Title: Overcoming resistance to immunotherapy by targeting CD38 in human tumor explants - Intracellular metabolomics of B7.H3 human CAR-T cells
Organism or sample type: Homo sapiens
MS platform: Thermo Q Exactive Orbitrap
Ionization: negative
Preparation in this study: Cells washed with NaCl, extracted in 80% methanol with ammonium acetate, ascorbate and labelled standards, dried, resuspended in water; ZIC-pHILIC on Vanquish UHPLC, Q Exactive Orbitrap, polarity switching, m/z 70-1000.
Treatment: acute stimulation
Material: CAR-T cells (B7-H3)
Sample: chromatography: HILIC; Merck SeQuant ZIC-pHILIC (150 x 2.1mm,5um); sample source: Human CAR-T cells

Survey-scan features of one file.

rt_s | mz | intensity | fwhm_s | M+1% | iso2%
599 | 153.030 | 1.8e5 | 12 | - | -
599 | 292.891 | 1.6e5 | 8 | - | -
600 | 188.067 | 5.0e5 | 16 | - | -
600 | 273.072 | 3.4e5 | 24 | - | -
600 | 210.972 | 2.2e5 | 19 | - | -
600 | 125.900 | 1.8e5 | 16 | - | -
600 | 480.183 | 1.7e5 | 12 | - | -
601 | 88.040 | 5.4e5 | 13 | - | -
601 | 130.087 | 3.9e5 | 80 | - | -
601 | 287.049 | 3.6e5 | 6 | - | -
601 | 136.037 | 3.5e5 | 9 | - | -
601 | 334.125 | 3.2e5 | 10 | - | -
601 | 450.947 | 2.6e5 | 21 | - | -
601 | 334.077 | 2.2e5 | 19 | - | -
601 | 92.047 | 2.0e5 | 12 | - | -
601 | 158.057 | 1.9e5 | 15 | - | -
601 | 272.041 | 1.8e5 | 30 | - | -
601 | 363.056 | 1.7e5 | 13 | - | -
601 | 170.997 | 1.7e5 | 42 | - | -
601 | 194.004 | 1.5e5 | 6 | - | -
602 | 154.012 | 6.6e5 | 9 | - | -
602 | 159.022 | 3.7e5 | 9 | - | -
602 | 292.060 | 3.1e5 | 7 | - | -
602 | 459.007 | 2.8e5 | 22 | - | -
602 | 335.062 | 2.7e5 | 22 | - | -
602 | 213.001 | 2.0e5 | 10 | - | -
603 | 212.020 | 4.7e5 | 15 | - | -
603 | 193.061 | 2.8e5 | 12 | - | -
603 | 118.051 | 2.0e5 | 15 | - | -
603 | 477.069 | 1.9e5 | 29 | - | -
603 | 119.017 | 1.7e5 | 8 | - | -
603 | 230.030 | 1.7e5 | 13 | - | -
603 | 380.034 | 1.5e5 | 19 | - | -
605 | 324.086 | 2.0e5 | 9 | - | -
605 | 212.962 | 1.8e5 | 10 | - | -
606 | 363.033 | 1.3e6 | 9 | 11 | -
606 | 192.988 | 3.1e5 | 10 | - | -
606 | 448.004 | 2.7e5 | 14 | - | -
606 | 291.035 | 2.6e5 | 39 | - | -
606 | 326.960 | 2.6e5 | 10 | - | -
607 | 395.064 | 5.1e5 | 15 | 14 | -
607 | 248.983 | 4.5e5 | 10 | - | -
607 | 358.052 | 3.3e5 | 9 | - | -
607 | 333.074 | 2.3e5 | 12 | - | -
607 | 461.074 | 1.7e5 | 36 | - | -
607 | 343.020 | 1.7e5 | 6 | - | -
608 | 259.056 | 8.7e5 | 13 | 11 | -
608 | 199.024 | 5.1e5 | 22 | - | -
608 | 336.071 | 3.9e5 | 9 | - | -
608 | 346.056 | 3.8e5 | 17 | - | -
608 | 381.030 | 3.5e5 | 21 | - | -
608 | 289.020 | 2.7e5 | 17 | - | -
608 | 319.030 | 2.4e5 | 19 | - | -
608 | 306.063 | 2.4e5 | 10 | - | -
608 | 466.001 | 2.2e5 | 12 | - | -
608 | 229.011 | 1.9e5 | 7 | - | -
608 | 338.090 | 1.8e5 | 15 | - | -
608 | 344.055 | 1.7e5 | 7 | - | -
608 | 243.025 | 1.7e5 | 15 | - | -
608 | 350.053 | 1.6e5 | 16 | - | -
608 | 224.023 | 1.5e5 | 20 | - | -
609 | 247.093 | 6.4e5 | 14 | - | -
609 | 271.104 | 5.3e5 | 14 | - | -
609 | 364.985 | 4.6e5 | 26 | - | -
609 | 144.006 | 3.2e5 | 56 | - | -
609 | 283.067 | 3.0e5 | 16 | - | -
609 | 181.014 | 2.0e5 | 20 | - | -
609 | 335.090 | 1.9e5 | 13 | - | -
609 | 178.035 | 1.9e5 | 41 | - | -
609 | 613.070 | 1.8e5 | 10 | - | -
609 | 317.062 | 1.5e5 | 16 | - | -
609 | 164.065 | 1.5e5 | 14 | - | -
609 | 450.105 | 1.5e5 | 12 | - | -
609 | 193.044 | 1.5e5 | 7 | - | -
612 | 256.046 | 8.7e5 | 12 | 11 | -
612 | 428.026 | 8.4e5 | 12 | 16 | -
612 | 164.062 | 2.9e5 | 15 | - | -
612 | 469.083 | 2.1e5 | 13 | - | -
612 | 248.038 | 2.0e5 | 15 | - | -
612 | 307.030 | 1.9e5 | 15 | - | -
612 | 194.905 | 1.8e5 | 19 | - | -
613 | 302.051 | 7.5e5 | 17 | 15 | -
613 | 338.021 | 4.9e5 | 10 | - | -
613 | 279.083 | 4.9e5 | 13 | - | -
613 | 345.011 | 4.0e5 | 17 | - | -
613 | 164.049 | 3.9e5 | 16 | - | -
613 | 442.962 | 3.3e5 | 27 | - | -
613 | 276.072 | 2.4e5 | 34 | - | -
613 | 166.998 | 2.3e5 | 12 | - | -
613 | 652.164 | 2.2e5 | 10 | - | -
613 | 273.037 | 2.2e5 | 10 | - | -
614 | 164.063 | 3.7e5 | 17 | - | -
614 | 227.019 | 2.9e5 | 12 | - | -
614 | 226.030 | 2.7e5 | 15 | - | -
614 | 423.984 | 2.2e5 | 15 | - | -
614 | 193.035 | 2.1e5 | 13 | - | -
615 | 190.052 | 3.7e5 | 17 | - | -
615 | 329.120 | 3.5e5 | 14 | - | -
615 | 293.051 | 3.1e5 | 43 | - | -
615 | 373.084 | 3.1e5 | 14 | - | -
615 | 202.012 | 2.4e5 | 17 | - | -
615 | 367.076 | 2.2e5 | 13 | - | -
615 | 359.087 | 1.7e5 | 9 | - | -
616 | 363.073 | 7.7e5 | 20 | - | -
616 | 267.033 | 5.8e5 | 17 | - | -
616 | 323.028 | 3.1e5 | 12 | - | -
616 | 538.147 | 2.7e5 | 10 | - | -
616 | 269.029 | 1.8e5 | 15 | - | -
616 | 381.069 | 1.6e5 | 15 | - | -
616 | 94.984 | 1.5e5 | 20 | - | -
617 | 301.067 | 8.7e5 | 10 | 15 | -
617 | 127.999 | 7.2e5 | 39 | - | -
617 | 98.024 | 3.4e5 | 27 | - | -
617 | 355.051 | 2.7e5 | 35 | - | -
617 | 284.041 | 2.6e5 | 15 | - | -
617 | 284.973 | 2.1e5 | 12 | - | -
617 | 165.053 | 1.9e5 | 16 | - | -
617 | 389.057 | 1.9e5 | 14 | - | -
617 | 261.025 | 1.8e5 | 16 | - | -
617 | 125.900 | 1.6e5 | 23 | - | -
619 | 196.025 | 9.2e5 | 14 | 10 | -
619 | 96.977 | 7.7e5 | 86 | - | -
619 | 202.035 | 6.5e5 | 10 | - | -
619 | 628.058 | 4.0e5 | 10 | - | -
619 | 240.051 | 3.1e5 | 37 | - | -
619 | 371.046 | 3.0e5 | 21 | - | -
619 | 124.040 | 2.4e5 | 20 | - | -
619 | 152.035 | 2.4e5 | 13 | - | -
619 | 164.050 | 2.0e5 | 6 | - | -
619 | 94.977 | 1.8e5 | 6 | - | -
619 | 565.111 | 1.5e5 | 9 | - | -
620 | 219.050 | 1.1e6 | 10 | 9 | -
620 | 302.533 | 8.9e5 | 12 | 30 | -
620 | 378.065 | 6.1e5 | 13 | 18 | -
620 | 316.064 | 5.9e5 | 10 | - | -
620 | 613.141 | 4.4e5 | 10 | - | -
620 | 381.083 | 4.2e5 | 13 | - | -
620 | 191.009 | 3.0e5 | 24 | - | -
620 | 318.094 | 2.9e5 | 12 | - | -
620 | 391.981 | 2.4e5 | 36 | - | -
620 | 298.054 | 2.2e5 | 10 | - | -
620 | 411.078 | 2.2e5 | 7 | - | -
621 | 339.056 | 5.1e5 | 14 | - | -
621 | 396.076 | 3.7e5 | 9 | - | -
621 | 246.109 | 2.5e5 | 20 | - | -
621 | 340.026 | 2.3e5 | 10 | - | -
621 | 279.035 | 1.8e5 | 21 | - | -
622 | 231.050 | 3.0e5 | 9 | - | -
622 | 147.023 | 2.4e5 | 23 | - | -
622 | 202.072 | 1.9e5 | 15 | - | -
623 | 218.030 | 1.2e6 | 66 | 10 | -
623 | 228.051 | 7.3e5 | 17 | - | -
623 | 361.017 | 6.5e5 | 10 | 13 | -
623 | 168.990 | 3.1e5 | 10 | - | -
623 | 185.056 | 1.5e5 | 13 | - | -
624 | 371.974 | 3.7e5 | 74 | - | -
624 | 365.036 | 1.6e5 | 30 | - | -
624 | 199.170 | 1.5e5 | 181 | - | -
625 | 408.991 | 1.8e5 | 34 | - | -
625 | 258.038 | 1.6e5 | 8 | - | -
627 | 343.041 | 4.5e5 | 16 | 19 | -
627 | 365.053 | 4.3e5 | 22 | - | -
627 | 468.958 | 4.3e5 | 41 | - | -
627 | 389.985 | 3.8e5 | 56 | - | -
627 | 157.014 | 2.6e5 | 15 | - | -
627 | 446.074 | 2.5e5 | 13 | - | -
627 | 129.014 | 2.4e5 | 21 | - | -
627 | 163.051 | 2.3e5 | 15 | - | -
627 | 391.006 | 2.2e5 | 13 | - | -
627 | 418.043 | 2.0e5 | 12 | - | -
627 | 327.046 | 1.8e5 | 9 | - | -
627 | 189.051 | 1.7e5 | 36 | - | -
627 | 317.050 | 1.7e5 | 32 | - | -
628 | 95.980 | 1.3e6 | 115 | - | -
628 | 193.023 | 1.2e6 | 23 | - | -
628 | 487.020 | 1.2e6 | 20 | - | -
628 | 441.049 | 8.2e5 | 16 | 19 | -
628 | 130.998 | 7.0e5 | 28 | - | -
628 | 381.048 | 5.5e5 | 20 | - | -
628 | 191.027 | 4.8e5 | 20 | - | -
628 | 147.034 | 3.4e5 | 21 | - | -
628 | 251.003 | 3.1e5 | 24 | - | -
628 | 319.047 | 2.9e5 | 15 | - | -
628 | 299.038 | 2.7e5 | 21 | - | -
628 | 113.005 | 2.6e5 | 20 | - | -
628 | 520.989 | 2.4e5 | 13 | - | -
628 | 86.033 | 2.4e5 | 19 | - | -
628 | 190.982 | 2.1e5 | 22 | - | -
628 | 208.046 | 2.0e5 | 20 | - | -
628 | 188.986 | 1.8e5 | 29 | - | -
628 | 293.012 | 1.8e5 | 19 | - | -
628 | 193.061 | 1.5e5 | 12 | - | -
629 | 83.014 | 1.3e6 | 12 | - | -
629 | 405.028 | 1.2e6 | 20 | - | -
629 | 363.037 | 7.1e5 | 22 | - | -
629 | 281.027 | 6.0e5 | 20 | - | -
629 | 502.979 | 4.1e5 | 15 | - | -
629 | 486.023 | 3.9e5 | 19 | - | -
629 | 151.051 | 3.8e5 | 19 | - | -
629 | 147.023 | 3.6e5 | 21 | - | -
629 | 362.041 | 3.1e5 | 19 | - | -
629 | 181.061 | 2.8e5 | 16 | - | -
629 | 263.017 | 2.8e5 | 17 | - | -
629 | 366.989 | 2.4e5 | 15 | - | -
629 | 283.056 | 2.3e5 | 9 | - | -
629 | 444.015 | 1.8e5 | 13 | - | -
629 | 469.009 | 1.7e5 | 19 | - | -
630 | 425.002 | 1.2e6 | 16 | 18 | 11
630 | 343.028 | 8.9e5 | 20 | 16 | 12
630 | 361.039 | 7.4e5 | 21 | - | -
630 | 293.996 | 5.7e5 | 26 | - | -
630 | 251.017 | 4.2e5 | 19 | - | -
630 | 304.988 | 3.7e5 | 14 | - | -
630 | 637.049 | 3.4e5 | 13 | - | -
630 | 153.030 | 2.9e5 | 12 | - | -
630 | 528.130 | 2.8e5 | 9 | - | -
630 | 504.033 | 2.1e5 | 16 | - | -
630 | 206.996 | 1.7e5 | 22 | - | -
630 | 346.046 | 1.7e5 | 13 | - | -
630 | 213.040 | 1.7e5 | 17 | - | -
631 | 217.016 | 1.3e6 | 19 | 11 | -
631 | 71.014 | 1.2e6 | 22 | - | -
631 | 505.030 | 7.2e5 | 16 | - | -
631 | 213.001 | 6.0e5 | 20 | - | -
631 | 216.019 | 4.0e5 | 16 | - | -
631 | 229.082 | 3.1e5 | 19 | - | -
631 | 488.022 | 2.9e5 | 14 | - | -
631 | 125.900 | 1.6e5 | 30 | - | -
631 | 440.997 | 1.5e5 | 12 | - | -
632 | 347.042 | 6.1e5 | 17 | - | -
632 | 250.986 | 3.3e5 | 23 | - | -
632 | 166.043 | 2.7e5 | 23 | - | -
632 | 619.039 | 2.5e5 | 15 | - | -
632 | 170.093 | 2.3e5 | 14 | - | -
632 | 439.012 | 2.1e5 | 16 | - | -
632 | 513.016 | 1.5e5 | 14 | - | -
632 | 118.051 | 1.5e5 | 13 | - | -
634 | 424.041 | 1.2e6 | 12 | - | -
634 | 73.029 | 9.9e5 | 20 | - | -
634 | 96.977 | 9.1e5 | 38 | - | -
634 | 443.013 | 5.6e5 | 16 | - | -
634 | 249.026 | 3.3e5 | 10 | - | -
634 | 306.968 | 2.7e5 | 17 | - | -
634 | 373.971 | 2.2e5 | 34 | - | -
634 | 124.019 | 2.0e5 | 12 | - | -
634 | 421.023 | 1.9e5 | 10 | - | -
634 | 421.002 | 1.9e5 | 15 | - | -
634 | 295.995 | 1.7e5 | 27 | - | -
634 | 129.092 | 1.5e5 | 35 | - | -
635 | 239.016 | 1.3e6 | 10 | - | -
635 | 83.014 | 1.2e6 | 9 | 9 | -
635 | 379.032 | 8.7e5 | 20 | 18 | -
635 | 397.042 | 5.2e5 | 15 | 17 | 73
635 | 385.051 | 5.1e5 | 21 | - | -
635 | 423.022 | 3.5e5 | 7 | - | -
635 | 129.024 | 2.7e5 | 21 | - | -
635 | 417.050 | 2.5e5 | 16 | - | -
635 | 301.017 | 2.4e5 | 17 | - | -
635 | 228.996 | 2.2e5 | 9 | - | -
635 | 168.954 | 2.2e5 | 20 | - | -
635 | 246.027 | 2.1e5 | 10 | - | -
635 | 164.980 | 2.0e5 | 16 | - | -
635 | 260.998 | 1.5e5 | 13 | - | -
636 | 403.062 | 4.9e5 | 20 | - | -
636 | 251.040 | 2.2e5 | 29 | - | -
636 | 204.998 | 2.1e5 | 42 | - | -
637 | 451.051 | 1.5e5 | 14 | - | -
638 | 103.003 | 1.1e6 | 5 | - | -
638 | 265.056 | 4.8e5 | 13 | - | -
638 | 116.983 | 3.9e5 | 34 | - | -
638 | 93.034 | 2.7e5 | 543 | - | -
638 | 378.036 | 2.4e5 | 19 | - | -
638 | 269.012 | 2.0e5 | 13 | - | -
638 | 396.046 | 1.6e5 | 15 | - | -
641 | 242.030 | 7.4e5 | 16 | 18 | -
641 | 192.972 | 1.9e5 | 27 | - | -
642 | 372.970 | 1.2e6 | 80 | - | -
642 | 223.024 | 4.7e5 | 13 | - | -
642 | 241.035 | 2.2e5 | 15 | - | -
643 | 285.025 | 3.9e5 | 13 | - | -
643 | 219.050 | 3.3e5 | 12 | - | -
643 | 212.056 | 2.5e5 | 14 | - | -
643 | 324.033 | 2.3e5 | 8 | - | -
643 | 404.044 | 2.2e5 | 7 | 27 | -
643 | 280.043 | 1.8e5 | 7 | - | -
643 | 312.093 | 1.7e5 | 12 | - | -
643 | 546.935 | 1.6e5 | 41 | - | -
644 | 371.025 | 8.0e5 | 13 | 12 | -
644 | 372.038 | 5.2e5 | 9 | 20 | -
644 | 113.024 | 4.0e5 | 16 | - | -
644 | 245.971 | 3.9e5 | 14 | - | -
644 | 386.034 | 2.9e5 | 9 | - | -
644 | 390.048 | 2.4e5 | 11 | - | -
644 | 442.962 | 2.0e5 | 15 | - | -
644 | 322.044 | 1.6e5 | 11 | - | -
644 | 210.040 | 1.6e5 | 21 | - | -
645 | 362.036 | 4.6e5 | 12 | - | -
645 | 182.045 | 4.1e5 | 13 | - | -
645 | 198.040 | 3.8e5 | 12 | - | -
645 | 245.125 | 2.3e5 | 13 | - | -
645 | 144.030 | 2.0e5 | 16 | - | -
645 | 346.041 | 1.9e5 | 7 | - | -
645 | 100.040 | 1.9e5 | 40 | - | -
645 | 382.062 | 1.9e5 | 9 | - | -
645 | 380.050 | 1.8e5 | 28 | - | -
645 | 364.985 | 1.6e5 | 14 | - | -
645 | 186.041 | 1.6e5 | 12 | - | -
645 | 254.030 | 1.6e5 | 13 | - | -
646 | 127.003 | 1.2e6 | 8 | - | -
646 | 170.009 | 1.0e6 | 11 | - | -
646 | 194.007 | 8.4e5 | 9 | - | -
646 | 126.019 | 8.3e5 | 12 | - | -
646 | 110.024 | 5.4e5 | 42 | - | -
646 | 222.040 | 3.2e5 | 19 | - | -
646 | 371.987 | 2.8e5 | 11 | - | -
646 | 367.039 | 2.7e5 | 15 | - | -
646 | 282.025 | 2.4e5 | 11 | - | -
646 | 140.035 | 1.7e5 | 21 | - | -
648 | 259.022 | 1.1e6 | 12 | - | -
648 | 376.020 | 3.5e5 | 13 | - | -
648 | 238.035 | 3.2e5 | 12 | - | -
648 | 132.030 | 1.9e5 | 16 | - | -
649 | 377.016 | 1.4e6 | 20 | 13 | -
649 | 395.027 | 1.1e6 | 14 | 13 | -
649 | 160.025 | 4.1e5 | 15 | - | -
649 | 205.035 | 3.8e5 | 14 | - | -
649 | 170.046 | 3.1e5 | 14 | - | -
649 | 114.019 | 2.7e5 | 49 | - | -
649 | 204.015 | 1.9e5 | 13 | - | -
649 | 353.976 | 1.8e5 | 12 | - | -
650 | 277.056 | 1.3e6 | 21 | - | -
650 | 217.035 | 1.3e6 | 13 | 8 | -
650 | 369.031 | 3.6e5 | 13 | - | -
650 | 187.024 | 3.5e5 | 18 | - | -
650 | 221.030 | 3.0e5 | 18 | - | -
650 | 194.045 | 3.0e5 | 16 | - | -
650 | 333.027 | 2.7e5 | 11 | - | -
650 | 394.031 | 2.7e5 | 14 | - | -
650 | 198.986 | 1.6e5 | 12 | - | -
650 | 288.996 | 1.6e5 | 18 | - | -
651 | 206.030 | 8.4e5 | 11 | - | -
651 | 142.014 | 6.5e5 | 14 | - | -
651 | 236.041 | 6.1e5 | 11 | - | -
651 | 407.083 | 4.0e5 | 20 | 19 | -
651 | 300.036 | 2.4e5 | 25 | - | -
651 | 409.098 | 2.2e5 | 19 | - | -
651 | 168.990 | 2.2e5 | 11 | - | -
651 | 131.035 | 2.0e5 | 14 | - | -
651 | 330.952 | 1.5e5 | 19 | - | -
651 | 422.038 | 1.5e5 | 5 | - | -
652 | 363.068 | 1.1e6 | 12 | - | -
652 | 178.051 | 7.5e5 | 18 | - | -
652 | 363.002 | 4.1e5 | 9 | - | -
652 | 261.025 | 3.2e5 | 27 | - | -
652 | 351.037 | 3.1e5 | 11 | - | -
652 | 125.024 | 3.1e5 | 22 | - | -
652 | 359.119 | 3.0e5 | 9 | - | -
652 | 208.993 | 2.2e5 | 16 | - | -
652 | 162.960 | 1.8e5 | 30 | - | -
652 | 203.019 | 1.8e5 | 23 | - | -
652 | 159.030 | 1.6e5 | 23 | - | -
652 | 286.970 | 1.6e5 | 14 | - | -
652 | 241.030 | 1.6e5 | 12 | - | -
653 | 280.977 | 8.0e5 | 16 | - | -
653 | 201.037 | 5.4e5 | 12 | - | -
653 | 299.014 | 3.5e5 | 12 | - | -
653 | 312.007 | 2.5e5 | 42 | - | -
653 | 338.092 | 2.3e5 | 19 | - | -
653 | 319.011 | 2.1e5 | 8 | - | -
655 | 358.955 | 1.2e6 | 13 | 11 | -
655 | 279.072 | 1.1e6 | 14 | 14 | -
655 | 161.045 | 1.1e6 | 13 | - | -
655 | 236.987 | 1.0e6 | 11 | - | -
655 | 364.056 | 8.8e5 | 8 | - | -
655 | 314.965 | 6.9e5 | 9 | - | -
655 | 291.083 | 6.0e5 | 14 | - | -
655 | 321.063 | 5.2e5 | 8 | - | -
655 | 379.068 | 4.3e5 | 11 | - | -
655 | 397.079 | 4.3e5 | 8 | - | -
655 | 545.967 | 3.5e5 | 15 | 23 | -
655 | 523.068 | 3.4e5 | 9 | - | -
655 | 357.958 | 3.3e5 | 13 | - | -
655 | 531.053 | 3.3e5 | 9 | - | -
655 | 277.032 | 3.1e5 | 11 | - | -
655 | 279.981 | 2.9e5 | 15 | - | -
655 | 282.033 | 2.7e5 | 11 | - | -
655 | 205.052 | 2.4e5 | 12 | - | -
655 | 505.012 | 2.3e5 | 12 | - | -
655 | 443.033 | 2.3e5 | 7 | - | -
655 | 235.991 | 2.1e5 | 12 | - | -
655 | 479.067 | 1.9e5 | 19 | - | -
655 | 360.943 | 1.7e5 | 8 | - | -
655 | 316.937 | 1.7e5 | 13 | - | -
655 | 449.031 | 1.7e5 | 11 | - | -
655 | 139.051 | 1.5e5 | 12 | - | -
655 | 242.054 | 1.5e5 | 12 | - | -
656 | 142.998 | 1.1e6 | 12 | - | -
656 | 283.029 | 9.0e5 | 12 | - | -
656 | 361.007 | 8.6e5 | 11 | - | -
656 | 174.947 | 8.4e5 | 15 | - | -
